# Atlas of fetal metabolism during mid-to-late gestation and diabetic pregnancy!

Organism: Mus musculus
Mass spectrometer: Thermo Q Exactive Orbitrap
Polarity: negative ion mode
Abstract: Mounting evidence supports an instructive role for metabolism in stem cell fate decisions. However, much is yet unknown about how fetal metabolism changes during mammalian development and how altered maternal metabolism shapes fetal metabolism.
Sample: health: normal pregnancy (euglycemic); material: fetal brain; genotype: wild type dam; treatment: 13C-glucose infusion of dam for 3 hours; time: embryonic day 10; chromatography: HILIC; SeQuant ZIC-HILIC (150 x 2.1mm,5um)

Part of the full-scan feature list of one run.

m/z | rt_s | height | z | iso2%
166.0666 | 19 | 1.1e4 | - | -
184.9875 | 23 | 2.6e4 | - | -
183.0296 | 30 | 1.7e4 | - | -
184.9504 | 40 | 2.2e4 | - | -
166.0463 | 54 | 2.2e4 | - | -
166.0271 | 54 | 2.0e4 | - | -
166.0596 | 57 | 2.6e4 | - | -
166.0456 | 67 | 2.7e4 | - | -
182.9955 | 67 | 2.3e4 | - | -
182.9340 | 71 | 9.4e4 | - | -
182.9862 | 71 | 7.9e4 | - | -
166.0770 | 74 | 2.5e4 | - | -
812.5352 | 84 | 2.8e5 | - | -
547.4183 | 87 | 2.9e5 | - | -
428.2056 | 87 | 2.5e5 | - | -
772.5228 | 87 | 2.5e5 | 1 | -
782.4920 | 87 | 1.9e5 | - | -
564.3396 | 87 | 1.9e5 | - | -
736.4877 | 87 | 1.8e5 | - | -
774.5355 | 87 | 1.5e5 | - | -
91.2421 | 89 | 2.4e5 | - | -
740.5181 | 89 | 2.3e5 | - | -
381.2286 | 89 | 1.3e5 | - | -
337.2028 | 92 | 2.9e5 | - | -
485.2211 | 92 | 2.6e5 | 3 | -
321.2081 | 92 | 2.5e5 | - | -
742.5334 | 92 | 2.4e5 | - | -
353.1970 | 92 | 2.3e5 | - | -
339.3239 | 92 | 2.3e5 | - | -
843.5855 | 92 | 2.3e5 | - | -
227.1064 | 92 | 2.1e5 | - | -
421.2230 | 92 | 1.4e5 | - | -
136.8206 | 92 | 1.1e5 | - | -
375.3086 | 95 | 3.1e5 | - | -
270.2058 | 95 | 3.0e5 | - | -
225.1839 | 95 | 2.8e5 | - | -
417.3192 | 95 | 2.3e5 | - | -
716.5177 | 95 | 2.3e5 | - | -
310.3097 | 95 | 2.1e5 | - | -
309.2770 | 95 | 2.0e5 | - | -
776.5513 | 95 | 1.9e5 | - | -
311.2566 | 95 | 1.9e5 | - | -
301.2365 | 95 | 1.7e5 | - | -
473.2779 | 95 | 1.7e5 | - | -
892.5632 | 95 | 1.6e5 | - | -
227.1099 | 97 | 3.1e5 | - | -
183.1368 | 97 | 3.0e5 | - | -
283.3253 | 97 | 2.6e5 | - | -
343.2461 | 97 | 2.5e5 | - | -
322.2363 | 97 | 2.1e5 | - | -
221.1526 | 97 | 2.0e5 | - | -
240.0569 | 97 | 1.9e5 | - | -
239.1271 | 97 | 1.9e5 | - | -
367.3553 | 97 | 1.8e5 | - | -
249.1477 | 97 | 1.6e5 | - | -
720.8916 | 100 | 2.9e5 | - | -
395.2715 | 100 | 2.7e5 | - | -
767.5220 | 100 | 2.7e5 | - | -
280.3299 | 100 | 2.7e5 | - | -
223.0262 | 100 | 2.6e5 | - | -
233.1527 | 100 | 2.5e5 | - | -
227.1530 | 100 | 2.4e5 | - | -
256.0993 | 100 | 2.4e5 | - | -
255.1581 | 100 | 2.2e5 | - | -
221.1013 | 100 | 1.8e5 | - | -
421.1523 | 100 | 1.4e5 | - | -
848.5908 | 100 | 1.4e5 | - | -
429.1522 | 100 | 1.2e5 | - | -
256.1884 | 103 | 2.9e5 | - | -
227.2405 | 103 | 2.9e5 | - | -
281.2167 | 103 | 2.9e5 | - | -
280.3243 | 103 | 2.8e5 | - | -
306.2050 | 103 | 2.5e5 | - | -
227.2328 | 103 | 2.4e5 | - | -
485.4057 | 103 | 2.3e5 | - | -
359.3042 | 103 | 2.1e5 | - | -
412.1738 | 103 | 2.0e5 | - | -
243.1947 | 103 | 2.0e5 | - | -
480.3060 | 103 | 1.9e5 | - | -
278.1953 | 103 | 1.8e5 | - | -
346.2128 | 103 | 1.7e5 | - | -
197.1162 | 103 | 1.7e5 | - | -
258.1146 | 103 | 1.6e5 | - | -
133.0501 | 103 | 1.4e5 | - | -
227.1267 | 106 | 2.7e5 | - | -
299.2201 | 106 | 2.6e5 | - | -
155.0692 | 106 | 2.5e5 | - | -
307.2098 | 106 | 2.4e5 | - | -
210.1478 | 106 | 2.4e5 | - | -
478.2899 | 106 | 2.3e5 | - | -
270.1147 | 106 | 2.2e5 | - | -
149.1057 | 106 | 2.2e5 | - | -
166.0383 | 106 | 2.1e5 | - | -
163.1106 | 106 | 2.1e5 | - | -
324.2157 | 106 | 1.8e5 | - | -
196.1322 | 106 | 1.5e5 | - | -
167.0355 | 106 | 1.5e5 | - | -
714.5028 | 106 | 1.4e5 | - | -
436.2798 | 106 | 1.3e5 | - | -
285.1316 | 106 | 9.3e4 | - | -
465.1406 | 109 | 2.7e5 | - | -
242.1741 | 109 | 2.7e5 | - | -
582.3366 | 109 | 2.5e5 | - | -
99.0432 | 109 | 2.4e5 | - | -
604.3207 | 109 | 2.3e5 | - | -
213.1110 | 109 | 2.2e5 | - | -
257.1373 | 109 | 1.9e5 | - | -
184.1322 | 109 | 1.8e5 | - | -
151.0379 | 109 | 1.5e5 | - | -
201.1474 | 109 | 1.4e5 | - | -
115.0015 | 109 | 1.3e5 | - | -
232.0667 | 112 | 2.8e5 | - | -
253.0699 | 112 | 2.5e5 | - | -
292.1208 | 112 | 1.9e5 | - | -
433.1470 | 112 | 1.8e5 | - | -
283.2967 | 112 | 1.6e5 | - | -
299.2681 | 112 | 1.3e5 | - | -
750.5375 | 112 | 8.2e4 | - | -
186.1478 | 115 | 3.0e5 | - | -
187.1318 | 115 | 2.9e5 | - | -
201.1111 | 115 | 2.7e5 | - | -
241.1060 | 115 | 1.1e5 | - | -
182.9347 | 115 | 1.0e5 | - | -
381.2004 | 115 | 8.6e4 | - | -
164.9758 | 117 | 3.1e5 | - | -
187.0953 | 117 | 3.0e5 | - | -
178.0488 | 117 | 3.0e5 | - | -
145.0849 | 117 | 2.9e5 | - | -
145.1212 | 117 | 2.6e5 | - | -
183.1005 | 117 | 2.5e5 | - | -
154.0851 | 117 | 2.4e5 | - | -
189.1111 | 117 | 2.0e5 | - | -
207.0100 | 117 | 1.8e5 | - | -
211.0954 | 117 | 1.4e5 | - | -
240.1220 | 117 | 1.2e5 | - | -
788.5152 | 117 | 1.1e5 | - | -
197.0798 | 117 | 9.8e4 | - | -
215.0904 | 117 | 8.9e4 | - | -
218.0471 | 120 | 3.1e5 | - | -
152.5325 | 120 | 3.0e5 | - | -
214.1426 | 120 | 2.9e5 | - | -
241.1426 | 120 | 2.7e5 | - | -
169.0849 | 120 | 2.6e5 | - | -
235.1201 | 120 | 2.6e5 | - | -
216.1219 | 120 | 2.5e5 | - | -
233.1010 | 120 | 1.8e5 | - | -
245.1374 | 120 | 1.6e5 | - | -
238.1256 | 120 | 1.6e5 | - | -
205.1059 | 120 | 1.5e5 | - | -
229.1062 | 120 | 1.4e5 | - | -
175.0953 | 120 | 1.4e5 | - | -
259.1166 | 120 | 1.3e5 | - | -
152.0694 | 120 | 1.3e5 | - | -
243.1218 | 120 | 1.2e5 | - | -
146.0226 | 120 | 1.1e5 | - | -
150.0538 | 123 | 1.8e5 | - | -
187.1146 | 129 | 9.2e4 | - | -
665.2961 | 132 | 2.4e5 | 1 | -
214.9859 | 132 | 1.7e5 | - | -
242.0051 | 132 | 1.5e5 | - | -
103.0745 | 132 | 1.2e5 | - | -
244.1168 | 132 | 4.6e4 | - | -
120.9907 | 135 | 1.9e5 | - | -
121.0075 | 135 | 1.3e5 | - | -
139.0050 | 135 | 5.9e4 | - | -
189.0284 | 135 | 5.3e4 | - | -
144.1008 | 135 | 4.3e4 | - | -
206.1375 | 135 | 3.8e4 | - | -
149.0257 | 138 | 9.0e4 | - | -
171.1117 | 138 | 6.3e4 | - | -
189.0745 | 138 | 4.9e4 | - | -
479.3338 | 138 | 4.5e4 | - | -
296.0799 | 141 | 1.5e5 | - | -
93.0326 | 141 | 1.0e5 | - | -
126.0540 | 141 | 3.6e4 | - | -
217.0696 | 141 | 3.0e4 | - | -
232.1168 | 144 | 5.1e4 | - | -
231.1329 | 144 | 4.8e4 | - | -
111.0066 | 144 | 4.3e4 | - | -
188.0328 | 144 | 3.5e4 | - | -
176.0365 | 147 | 2.4e5 | - | -
122.0155 | 147 | 1.6e5 | - | -
121.1334 | 147 | 1.0e5 | - | -
121.0488 | 147 | 8.2e4 | - | -
183.0641 | 147 | 6.8e4 | - | -
170.9947 | 150 | 2.0e5 | - | -
154.9964 | 150 | 1.6e5 | - | -
241.0807 | 150 | 8.2e4 | - | -
99.0068 | 150 | 6.1e4 | - | -
131.0327 | 150 | 5.8e4 | - | -
96.0072 | 150 | 5.6e4 | - | -
244.9625 | 150 | 5.3e4 | - | -
126.0367 | 150 | 4.2e4 | - | -
132.8657 | 150 | 3.5e4 | - | -
186.0749 | 150 | 2.5e4 | - | -
173.0335 | 153 | 9.6e4 | - | -
108.0197 | 153 | 5.1e4 | - | -
130.9289 | 153 | 4.9e4 | - | -
114.9344 | 153 | 4.4e4 | - | -
78.0410 | 153 | 3.6e4 | - | -
277.0573 | 153 | 3.3e4 | - | -
242.9807 | 156 | 2.0e5 | - | -
122.0331 | 156 | 2.0e5 | - | -
237.0892 | 156 | 1.1e5 | - | -
144.0644 | 156 | 9.3e4 | - | -
123.9001 | 156 | 6.1e4 | - | -
283.3104 | 156 | 3.6e4 | - | -
110.0227 | 156 | 3.2e4 | - | -
221.1013 | 156 | 2.7e4 | - | -
194.0106 | 159 | 2.9e5 | 1 | -
120.9998 | 159 | 4.8e4 | - | -
114.0178 | 159 | 3.5e4 | - | -
166.0123 | 159 | 3.4e4 | - | -
215.0451 | 159 | 3.0e4 | - | -
168.0562 | 159 | 2.9e4 | - | -
315.1325 | 159 | 2.2e4 | - | -
166.9552 | 159 | 2.0e4 | - | -
167.0456 | 159 | 2.0e4 | - | -
151.0490 | 162 | 1.6e5 | - | -
361.0431 | 162 | 1.2e5 | - | -
115.0014 | 162 | 9.0e4 | - | -
147.0641 | 162 | 7.6e4 | - | -
211.0354 | 162 | 7.1e4 | - | -
182.9696 | 162 | 6.6e4 | - | -
184.9311 | 162 | 2.9e4 | - | -
166.0300 | 162 | 2.7e4 | - | -
182.9959 | 162 | 2.2e4 | - | -
125.0334 | 165 | 3.0e5 | - | -
177.0206 | 165 | 1.1e5 | - | -
192.0314 | 165 | 9.6e4 | - | -
122.0462 | 165 | 8.8e4 | - | -
120.9936 | 165 | 7.5e4 | - | -
137.0334 | 165 | 4.8e4 | - | -
151.0049 | 165 | 3.8e4 | - | -
191.0901 | 165 | 2.9e4 | - | -
153.9794 | 169 | 1.2e5 | - | -
136.0133 | 169 | 6.7e4 | - | -
217.1173 | 169 | 5.8e4 | - | -
168.0643 | 169 | 4.8e4 | - | -
161.0798 | 169 | 4.2e4 | - | -
197.0206 | 169 | 3.2e4 | - | -
184.9878 | 169 | 3.2e4 | - | -
201.0857 | 169 | 3.0e4 | - | -
219.0854 | 169 | 2.4e4 | - | -
169.1211 | 169 | 1.8e4 | - | -
155.0692 | 172 | 1.1e5 | - | -
199.0589 | 172 | 1.1e5 | - | -
182.9699 | 172 | 7.3e4 | - | -
154.0614 | 172 | 5.8e4 | - | -
162.0209 | 172 | 5.3e4 | - | -
113.0335 | 172 | 4.5e4 | - | -
137.9384 | 172 | 3.6e4 | - | -
162.0288 | 172 | 3.1e4 | - | -
166.0593 | 172 | 2.0e4 | - | -
250.1429 | 172 | 1.8e4 | - | -
261.0531 | 175 | 3.6e4 | - | -
188.9373 | 175 | 3.3e4 | - | -
187.1065 | 175 | 3.2e4 | - | -
243.1330 | 175 | 2.8e4 | - | -
215.1017 | 175 | 2.1e4 | - | -
133.9897 | 178 | 1.3e5 | - | -
138.0175 | 178 | 1.2e5 | - | -
119.0695 | 178 | 6.9e4 | - | -
230.1375 | 178 | 6.2e4 | - | -
290.0609 | 178 | 5.3e4 | - | -
160.0957 | 178 | 5.1e4 | - | -
255.0867 | 178 | 3.9e4 | - | -
182.9439 | 178 | 3.0e4 | - | -
220.1447 | 178 | 2.9e4 | - | -
152.0333 | 178 | 2.9e4 | - | -
183.0272 | 178 | 2.5e4 | - | -
152.0444 | 178 | 1.7e4 | - | -
266.0085 | 178 | 1.5e4 | - | -
136.9971 | 181 | 2.0e5 | - | -
227.0651 | 181 | 1.7e5 | 1 | 12
445.0747 | 181 | 7.9e4 | 1 | 29
252.0856 | 181 | 7.1e4 | - | -
292.1381 | 181 | 5.7e4 | - | -
263.0418 | 181 | 4.5e4 | - | -
704.3879 | 181 | 4.2e4 | 1 | -
397.1696 | 181 | 2.7e4 | - | -
281.0871 | 181 | 2.5e4 | - | -
298.1303 | 181 | 2.1e4 | - | -
204.0644 | 185 | 2.9e5 | 1 | -
446.1744 | 185 | 1.6e5 | 1 | -
163.0694 | 185 | 1.4e5 | - | -
186.1478 | 185 | 5.8e4 | - | -
186.0385 | 185 | 5.3e4 | - | -
162.0660 | 185 | 4.6e4 | - | -
158.0437 | 185 | 4.4e4 | - | -
182.0440 | 185 | 2.9e4 | - | -
100.0384 | 185 | 2.2e4 | - | -
255.0957 | 185 | 1.8e4 | - | -
149.0446 | 185 | 1.7e4 | - | -
436.1109 | 188 | 1.4e5 | 1 | 36
184.9657 | 188 | 5.0e4 | - | -
198.0387 | 188 | 4.0e4 | - | -
103.0508 | 188 | 2.1e4 | - | -
388.1333 | 188 | 1.7e4 | - | -
256.0752 | 188 | 1.7e4 | - | -
250.0346 | 191 | 9.2e4 | - | -
154.0123 | 191 | 6.4e4 | - | -
146.0800 | 191 | 4.5e4 | - | -
218.1104 | 191 | 4.1e4 | - | -
207.0640 | 191 | 3.4e4 | - | -
136.9893 | 191 | 2.7e4 | - | -
376.1195 | 191 | 2.3e4 | - | -
166.0586 | 191 | 1.8e4 | - | -
182.9480 | 191 | 1.7e4 | - | -
179.0328 | 194 | 1.3e5 | - | -
459.1925 | 194 | 3.4e4 | - | -
239.0145 | 194 | 3.2e4 | - | -
290.0270 | 194 | 2.8e4 | - | -
219.0989 | 194 | 2.4e4 | - | -
249.0474 | 194 | 1.8e4 | - | -
164.0728 | 194 | 1.5e4 | - | -
163.0161 | 197 | 1.8e5 | - | -
281.0968 | 197 | 1.8e5 | 1 | -
259.0122 | 197 | 9.0e4 | - | -
142.9964 | 197 | 6.9e4 | - | -
218.0656 | 197 | 6.7e4 | - | -
218.0903 | 197 | 6.5e4 | - | -
400.0510 | 197 | 5.9e4 | - | -
139.0128 | 197 | 5.2e4 | - | -
262.0651 | 197 | 4.8e4 | - | -
254.0781 | 197 | 4.5e4 | - | -
456.2316 | 197 | 4.2e4 | - | -
136.0053 | 197 | 3.5e4 | - | -
451.1697 | 197 | 3.4e4 | - | -
344.1436 | 197 | 2.1e4 | - | -
86.9981 | 197 | 2.0e4 | - | -
143.0104 | 197 | 1.5e4 | - | -
132.0103 | 200 | 1.1e5 | - | -
392.0656 | 200 | 9.1e4 | - | -
429.1876 | 200 | 8.8e4 | 1 | -
322.0744 | 200 | 8.2e4 | - | -
198.9520 | 200 | 5.6e4 | - | -
215.0653 | 200 | 3.8e4 | - | -
258.9189 | 200 | 3.3e4 | - | -
151.0104 | 200 | 3.0e4 | - | -
177.0746 | 200 | 2.8e4 | - | -
445.1963 | 200 | 2.7e4 | - | -
321.0780 | 200 | 2.3e4 | - | -
256.0571 | 200 | 2.3e4 | - | -
322.1052 | 200 | 2.2e4 | - | -
257.0757 | 200 | 2.0e4 | - | -
485.1961 | 200 | 1.7e4 | - | -
197.9557 | 200 | 1.6e4 | - | -
160.9473 | 200 | 1.5e4 | - | -
138.9856 | 200 | 1.5e4 | - | -
240.0832 | 203 | 2.2e5 | 1 | -
115.0016 | 203 | 1.0e5 | - | -
266.0873 | 203 | 3.7e4 | - | -
212.0001 | 203 | 3.3e4 | - | -
382.1258 | 203 | 1.7e4 | - | -
73.0277 | 206 | 1.9e5 | - | -
182.9900 | 206 | 8.7e4 | - | -
462.1880 | 206 | 8.1e4 | 1 | -
144.0280 | 206 | 7.1e4 | - | -
218.1354 | 206 | 6.9e4 | - | -
116.9264 | 206 | 6.6e4 | - | -
236.0213 | 206 | 6.6e4 | - | -
218.0925 | 206 | 4.9e4 | - | -
243.0787 | 206 | 2.7e4 | - | -
218.1155 | 206 | 2.3e4 | - | -
86.0228 | 206 | 2.2e4 | - | -
166.0463 | 206 | 1.9e4 | - | -
87.0157 | 206 | 1.9e4 | - | -
440.1374 | 206 | 1.9e4 | - | -
200.0008 | 206 | 1.6e4 | - | -
344.1087 | 206 | 1.6e4 | - | -
157.0599 | 206 | 1.3e4 | - | -
88.0385 | 210 | 9.3e4 | - | -
124.9988 | 210 | 8.3e4 | - | -
103.9970 | 210 | 8.2e4 | - | -
180.0393 | 210 | 5.1e4 | - | -
218.1389 | 210 | 5.0e4 | - | -
400.1345 | 210 | 2.8e4 | - | -
409.1796 | 210 | 2.1e4 | - | -
399.0549 | 210 | 1.5e4 | - | -
197.0182 | 210 | 1.2e4 | - | -
169.1211 | 210 | 1.2e4 | - | -
256.0917 | 213 | 3.4e4 | - | -
353.0269 | 213 | 1.8e4 | - | -
80.0099 | 213 | 1.6e4 | - | -
165.0283 | 213 | 1.5e4 | - | -
71.0120 | 216 | 1.7e5 | - | -
408.1114 | 216 | 1.6e5 | 1 | -
407.0119 | 216 | 9.0e4 | - | -
164.0001 | 216 | 8.4e4 | - | -
210.9839 | 216 | 7.8e4 | - | -
400.0885 | 216 | 7.7e4 | - | -
110.9737 | 216 | 4.5e4 | - | -
133.0589 | 216 | 4.0e4 | - | -
120.9945 | 216 | 3.8e4 | - | -
166.0284 | 216 | 3.4e4 | - | -
182.9786 | 216 | 3.1e4 | - | -
430.0934 | 216 | 3.0e4 | - | -
409.0084 | 216 | 2.7e4 | - | -
394.0891 | 216 | 2.4e4 | - | -
